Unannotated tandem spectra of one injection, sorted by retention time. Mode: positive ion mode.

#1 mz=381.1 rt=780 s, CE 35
peak_mz = 200.9 219.0
relative abundance = 91.6 100.0

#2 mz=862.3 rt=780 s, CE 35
peak_mz = 343.5 485.4 749.3 805.8 815.5
relative abundance = 65.0 63.2 100.0 91.9 38.4

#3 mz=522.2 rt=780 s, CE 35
peak_mz = 177.9 179.0 179.9 270.4 271.3 284.3 288.5 296.2 297.4 298.4 299.3 324.8 339.4 341.3 342.0 342.8 357.9 359.2 359.8 486.8 503.9 504.5 521.9
relative abundance = 54.9 19.8 100.0 15.4 8.1 2.5 3.1 19.8 5.0 19.1 2.6 12.1 3.8 9.8 7.6 3.8 2.9 5.6 21.5 6.2 2.6 2.8 6.2

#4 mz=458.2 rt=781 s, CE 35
peak_mz = 278.3 288.8
relative abundance = 100.0 80.0

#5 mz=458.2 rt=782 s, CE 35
peak_mz = 296.0
relative abundance = 100.0

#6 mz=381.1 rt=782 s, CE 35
peak_mz = 201.0 219.0
relative abundance = 98.5 100.0

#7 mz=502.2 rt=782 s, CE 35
peak_mz = 177.9 339.8
relative abundance = 100.0 2.6

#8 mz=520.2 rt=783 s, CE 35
peak_mz = 177.9 179.0 179.9 270.4 271.3 296.4 297.4 298.4 324.8 339.6 341.2 342.0 342.9 358.0 359.5 486.7 503.8
relative abundance = 77.7 26.3 100.0 18.7 5.2 9.7 8.7 18.0 17.0 3.4 8.4 11.9 4.5 8.6 26.5 4.9 4.4

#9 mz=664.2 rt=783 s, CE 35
peak_mz = 222.9 240.8 253.0 258.7 270.9 288.4 289.0 325.0 339.9 450.8 486.7 501.3 502.0 646.0
relative abundance = 4.5 2.7 4.1 4.9 8.9 10.4 27.1 100.0 2.4 2.3 19.0 5.4 25.4 2.9

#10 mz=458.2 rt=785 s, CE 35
peak_mz = 134.0 277.2 295.9
relative abundance = 100.0 93.1 74.5

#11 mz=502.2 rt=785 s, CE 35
peak_mz = 178.0 339.6
relative abundance = 100.0 4.8

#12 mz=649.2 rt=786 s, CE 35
peak_mz = 199.3 241.1 255.3 258.4 271.1 288.8 323.5 324.9 325.5 367.4 383.5 447.3 448.7 451.1 486.2 486.9 536.4 589.8 603.9 610.7 631.0
relative abundance = 5.7 2.6 5.6 3.4 6.4 13.3 5.2 100.0 7.3 3.0 7.8 4.2 2.6 2.5 21.0 27.7 2.7 2.5 4.0 2.3 2.5

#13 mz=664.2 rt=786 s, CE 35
peak_mz = 223.2 229.1 241.1 247.0 253.0 258.5 259.2 271.0 288.3 289.0 307.0 324.4 325.1 339.6 420.9 448.4 486.6 501.8 645.7
relative abundance = 5.7 2.2 3.0 3.2 11.6 5.0 2.1 13.9 5.4 46.0 6.5 17.7 100.0 5.3 2.1 2.9 18.7 46.3 5.0

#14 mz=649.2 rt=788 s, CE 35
peak_mz = 207.1 223.0 246.8 253.1 271.0 278.0 288.9 309.5 310.8 322.6 324.8 354.7 457.4 486.6 487.2 504.8 544.3 561.1 562.9
relative abundance = 7.4 5.0 2.4 6.2 2.9 5.0 25.2 6.4 5.3 3.8 100.0 3.2 5.1 31.9 2.3 9.3 4.0 2.7 4.9

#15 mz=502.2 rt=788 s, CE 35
peak_mz = 177.9
relative abundance = 100.0

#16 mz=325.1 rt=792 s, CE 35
peak_mz = 127.0 127.8 144.8 145.9 162.8 163.8 186.1 214.1 218.0 224.0 242.0 259.0 260.0 268.3 269.2 270.2 271.9 289.2 289.9 290.5 307.9
relative abundance = 5.9 6.8 7.0 11.0 7.6 8.5 2.3 3.9 4.5 2.6 2.5 2.5 13.6 7.5 14.1 13.5 32.9 10.5 100.0 3.4 12.3

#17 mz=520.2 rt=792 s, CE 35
peak_mz = 178.0 179.7 180.5 247.4 248.8 258.5 268.1 269.2 270.3 271.3 272.3 276.7 288.0 289.0 296.4 297.5 298.4 312.6 324.8 330.2 340.7 341.9 342.9 357.8 359.8 468.6 485.8 486.7 502.0 504.6
relative abundance = 43.6 81.7 2.9 2.9 4.1 9.3 3.0 4.0 21.4 14.2 3.0 2.3 5.4 23.3 5.3 6.2 22.8 2.6 100.0 2.3 3.4 39.9 34.3 2.4 19.9 2.5 6.0 15.8 2.9 31.8

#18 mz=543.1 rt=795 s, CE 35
peak_mz = 363.2 381.1
relative abundance = 32.2 100.0

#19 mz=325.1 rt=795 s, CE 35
peak_mz = 126.9 144.9 145.9 162.4 163.6 170.0 186.2 193.9 224.0 248.0 253.4 254.0 259.1 259.9 268.2 269.2 270.2 272.0 288.9 289.8 308.1
relative abundance = 7.1 6.0 7.3 7.6 30.9 2.2 9.3 2.6 2.9 3.1 2.5 10.7 2.5 4.5 5.6 28.2 13.2 30.0 7.3 100.0 8.7

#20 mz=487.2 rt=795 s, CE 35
peak_mz = 145.0 165.1 181.7 209.1 222.9 241.3 253.2 259.1 260.4 271.1 289.0 325.0 327.2 415.8 429.5 469.4
relative abundance = 7.7 4.1 9.0 14.7 11.5 2.7 3.0 10.3 3.1 34.4 65.6 100.0 13.3 5.2 3.0 13.3

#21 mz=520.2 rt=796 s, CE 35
peak_mz = 162.9 177.9 179.0 180.0 253.0 258.7 270.3 271.1 276.6 288.5 289.1 297.3 298.3 306.5 324.4 325.0 339.1 340.6 341.7 342.7 343.5 357.9 358.9 359.8 485.6 486.2 486.9 503.4 504.5
relative abundance = 4.3 65.6 40.9 65.4 2.1 6.9 7.8 4.2 2.6 8.1 16.4 2.8 6.6 3.7 20.4 100.0 5.6 8.7 17.5 72.6 2.1 8.4 5.7 9.3 2.2 4.9 33.3 3.1 19.3

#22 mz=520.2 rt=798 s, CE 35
peak_mz = 177.9 338.7 339.6 357.7 502.0
relative abundance = 100.0 2.2 15.4 15.8 2.1

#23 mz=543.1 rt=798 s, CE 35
peak_mz = 363.1 381.0
relative abundance = 55.9 100.0

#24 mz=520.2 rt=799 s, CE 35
peak_mz = 162.7 178.0 179.1 179.9 222.8 258.8 270.6 276.6 288.3 289.0 298.3 306.8 324.4 325.0 342.1 342.9 359.5 486.3 486.9 504.6
relative abundance = 3.7 11.2 9.9 20.4 2.1 4.4 10.4 2.7 4.6 17.6 3.0 9.1 24.9 100.0 20.8 53.4 6.2 8.5 24.5 20.2

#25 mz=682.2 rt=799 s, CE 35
peak_mz = 252.8 259.1 271.0 288.9 304.4 306.8 324.9 339.1 339.8 340.4 342.6 349.8 357.8 486.8 501.7 502.7 504.6 519.8 520.4 663.5
relative abundance = 7.3 3.8 3.3 7.0 2.1 2.6 62.7 16.2 32.6 2.3 22.2 7.1 9.4 20.6 48.2 2.5 6.1 100.0 2.2 3.4

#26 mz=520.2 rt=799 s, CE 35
peak_mz = 177.9 179.1 223.2 252.3 266.3 268.2 268.9 270.4 271.4 294.6 296.4 297.4 306.9 308.6 310.3 339.1 340.0 340.8 357.4 358.3 366.3 374.9 441.4 458.5 503.4
relative abundance = 100.0 89.4 5.4 9.0 3.3 5.5 7.2 29.6 15.4 2.5 33.6 7.1 2.4 2.4 13.0 3.8 22.2 19.5 13.7 8.2 6.2 2.9 6.8 6.0 3.2

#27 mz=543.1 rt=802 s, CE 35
peak_mz = 363.1 381.1
relative abundance = 65.2 100.0

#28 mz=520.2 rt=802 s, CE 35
peak_mz = 178.0 269.4 270.4 296.3 297.5 338.2 339.3 340.0 342.5 357.6
relative abundance = 100.0 2.1 7.3 9.8 2.6 2.4 13.4 11.2 2.7 12.7

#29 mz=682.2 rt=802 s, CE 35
peak_mz = 258.9 271.0 288.9 324.4 325.0 338.2 339.2 339.9 342.8 357.5 405.2 486.8 501.7 504.3 504.9 519.3 519.9 638.1 646.0
relative abundance = 2.9 3.1 21.9 5.3 34.4 2.4 10.6 13.7 16.6 8.6 2.8 11.8 51.5 4.2 3.5 22.7 100.0 2.9 2.7

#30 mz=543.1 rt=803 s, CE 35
peak_mz = 363.1 364.1 381.1 382.1
relative abundance = 62.5 8.7 100.0 15.7

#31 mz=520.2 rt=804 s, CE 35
peak_mz = 178.0 268.4 270.3 296.3 325.1 339.5 357.8
relative abundance = 100.0 2.9 12.7 6.4 3.7 15.6 8.0

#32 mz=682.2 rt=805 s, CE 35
peak_mz = 207.0 252.9 270.6 288.2 289.0 307.1 324.9 339.5 342.9 357.9 361.1 435.4 486.9 501.8 519.5 520.1 530.7 535.2 594.4
relative abundance = 6.2 5.0 23.6 12.4 13.1 5.6 56.2 70.0 52.4 29.1 6.5 22.5 7.1 61.6 74.9 100.0 10.8 6.1 9.8

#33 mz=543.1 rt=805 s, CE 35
peak_mz = 363.1 364.2 381.1 382.1
relative abundance = 58.4 6.0 100.0 12.3

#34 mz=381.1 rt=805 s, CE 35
peak_mz = 175.0 193.0 197.0 200.9 219.0 225.3 247.8 270.1 278.1 301.4 308.7 320.9 336.6 339.3 345.3 351.2 353.6 362.3 363.4
relative abundance = 24.7 5.1 2.3 100.0 87.8 9.8 2.8 3.0 15.8 3.0 5.5 7.4 8.9 6.7 14.6 5.7 3.6 3.2 7.4

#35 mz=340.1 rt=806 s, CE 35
peak_mz = 178.0 273.5 286.0 304.0 321.9
relative abundance = 38.3 3.2 27.2 60.7 100.0

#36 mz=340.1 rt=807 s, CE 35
peak_mz = 178.0 273.8 286.0 304.0 321.9
relative abundance = 29.8 2.3 21.1 59.7 100.0

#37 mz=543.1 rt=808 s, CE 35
peak_mz = 363.1 364.1 381.0 382.1
relative abundance = 56.6 7.6 100.0 13.6

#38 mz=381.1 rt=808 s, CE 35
peak_mz = 158.1 175.1 200.9 219.0 290.8 293.1 301.3 308.4 319.0 335.1 336.9 345.0 353.3 362.3 363.3
relative abundance = 3.8 33.9 100.0 80.7 2.4 7.6 8.9 8.5 4.8 4.8 3.7 16.4 3.2 8.8 32.5

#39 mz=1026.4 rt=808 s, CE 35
peak_mz = 540.1 701.6 1026.2
relative abundance = 32.0 16.6 100.0

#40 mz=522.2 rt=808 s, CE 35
peak_mz = 253.0 254.1 260.0 270.6 274.5 283.2 289.2 290.0 298.3 299.5 309.4 311.6 316.7 324.9 325.9 342.8 343.9 361.2 418.9 419.7 442.2 487.4 488.3 505.3
relative abundance = 3.9 3.6 8.0 21.7 6.6 3.6 12.5 5.8 6.8 2.8 10.9 5.5 2.1 39.4 100.0 20.5 59.8 3.8 2.1 3.2 4.4 61.0 14.4 31.4

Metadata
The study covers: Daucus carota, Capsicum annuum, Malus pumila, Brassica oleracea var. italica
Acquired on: LTQ-FT (Thermo Fisher Scientific)
Sample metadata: tissue: peeled bulb; organism: Allium cepa; isolate: KDRI2022_SE62_KP012
Dataset: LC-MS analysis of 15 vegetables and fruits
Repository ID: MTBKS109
